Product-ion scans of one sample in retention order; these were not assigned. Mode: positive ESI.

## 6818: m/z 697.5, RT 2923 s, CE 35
<mz>599.6 600.6 598.8 597.5</mz>
<rel_int>1.00 0.26 0.12 0.09</rel_int>

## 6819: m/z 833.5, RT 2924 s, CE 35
<mz>573.4 317.3 554.0</mz>
<rel_int>1.00 0.10 0.04</rel_int>

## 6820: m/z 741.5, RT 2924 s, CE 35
<mz>599.5 600.5 601.5 306.3</mz>
<rel_int>1.00 0.37 0.06 0.05</rel_int>

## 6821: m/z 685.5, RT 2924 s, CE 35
<mz>573.5 317.4</mz>
<rel_int>1.00 0.11</rel_int>

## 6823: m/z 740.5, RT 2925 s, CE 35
<mz>599.5 600.5</mz>
<rel_int>1.00 0.32</rel_int>

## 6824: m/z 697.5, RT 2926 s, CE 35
<mz>599.6 600.5 598.8 597.6</mz>
<rel_int>1.00 0.28 0.10 0.09</rel_int>

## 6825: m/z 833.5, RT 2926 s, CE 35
<mz>573.5</mz>
<rel_int>1.00</rel_int>

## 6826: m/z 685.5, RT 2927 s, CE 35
<mz>573.7 573.0 317.4 571.6</mz>
<rel_int>1.00 0.30 0.11 0.04</rel_int>

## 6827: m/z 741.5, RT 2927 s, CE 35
<mz>599.5 600.6 601.5 306.4</mz>
<rel_int>1.00 0.39 0.06 0.05</rel_int>

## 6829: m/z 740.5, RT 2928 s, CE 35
<mz>599.5 600.6 306.3</mz>
<rel_int>1.00 0.28 0.04</rel_int>

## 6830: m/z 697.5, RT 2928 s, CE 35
<mz>599.4 600.6 597.5</mz>
<rel_int>1.00 0.21 0.07</rel_int>

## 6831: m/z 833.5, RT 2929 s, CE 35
<mz>573.4 317.3</mz>
<rel_int>1.00 0.10</rel_int>

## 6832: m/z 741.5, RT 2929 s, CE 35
<mz>599.5 600.5 601.6 306.4</mz>
<rel_int>1.00 0.39 0.06 0.04</rel_int>

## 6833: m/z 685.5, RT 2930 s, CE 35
<mz>573.4 317.3</mz>
<rel_int>1.00 0.08</rel_int>

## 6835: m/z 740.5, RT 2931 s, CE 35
<mz>599.5 600.5 306.4</mz>
<rel_int>1.00 0.32 0.04</rel_int>

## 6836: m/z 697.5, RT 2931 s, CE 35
<mz>599.6 600.6 599.0 597.6</mz>
<rel_int>1.00 0.26 0.23 0.12</rel_int>

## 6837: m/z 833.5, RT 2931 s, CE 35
<mz>573.5 317.3 335.4</mz>
<rel_int>1.00 0.06 0.04</rel_int>

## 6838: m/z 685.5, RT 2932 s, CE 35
<mz>573.4 317.4</mz>
<rel_int>1.00 0.06</rel_int>

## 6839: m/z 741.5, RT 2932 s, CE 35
<mz>599.5 600.5 601.5 306.4</mz>
<rel_int>1.00 0.36 0.07 0.07</rel_int>

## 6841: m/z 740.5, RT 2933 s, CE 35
<mz>599.5 600.5 306.4</mz>
<rel_int>1.00 0.29 0.05</rel_int>

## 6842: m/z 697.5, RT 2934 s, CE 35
<mz>599.6 600.7 599.0 597.5</mz>
<rel_int>1.00 0.25 0.19 0.08</rel_int>

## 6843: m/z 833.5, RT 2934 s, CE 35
<mz>573.6 317.4 554.4</mz>
<rel_int>1.00 0.06 0.05</rel_int>

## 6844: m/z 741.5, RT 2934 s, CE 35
<mz>599.5 600.5 601.6 306.4</mz>
<rel_int>1.00 0.39 0.05 0.05</rel_int>

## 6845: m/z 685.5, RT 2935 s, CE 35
<mz>573.5 317.2 574.6</mz>
<rel_int>1.00 0.09 0.04</rel_int>

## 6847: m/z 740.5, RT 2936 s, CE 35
<mz>599.5 600.5 306.5</mz>
<rel_int>1.00 0.30 0.05</rel_int>

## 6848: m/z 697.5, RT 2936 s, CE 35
<mz>599.5 600.6 597.5</mz>
<rel_int>1.00 0.21 0.08</rel_int>

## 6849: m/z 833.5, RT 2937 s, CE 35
<mz>573.5 317.3</mz>
<rel_int>1.00 0.09</rel_int>

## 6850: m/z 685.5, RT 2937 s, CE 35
<mz>573.5 572.9 317.3 574.5</mz>
<rel_int>1.00 0.20 0.13 0.04</rel_int>

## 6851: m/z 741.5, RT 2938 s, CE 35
<mz>599.5 600.5 601.7 306.3</mz>
<rel_int>1.00 0.41 0.07 0.06</rel_int>

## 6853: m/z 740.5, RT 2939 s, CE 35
<mz>599.5 600.6 306.4 595.4</mz>
<rel_int>1.00 0.28 0.05 0.04</rel_int>

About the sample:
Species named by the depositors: Glycine max
MS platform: LTQ-FT (Thermo Fisher Scientific)
Run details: tissue: green seed; organism: Glycine max; cultivar: Tanbakuro
Dataset: Comparison of seed metabolites among soybean varieties
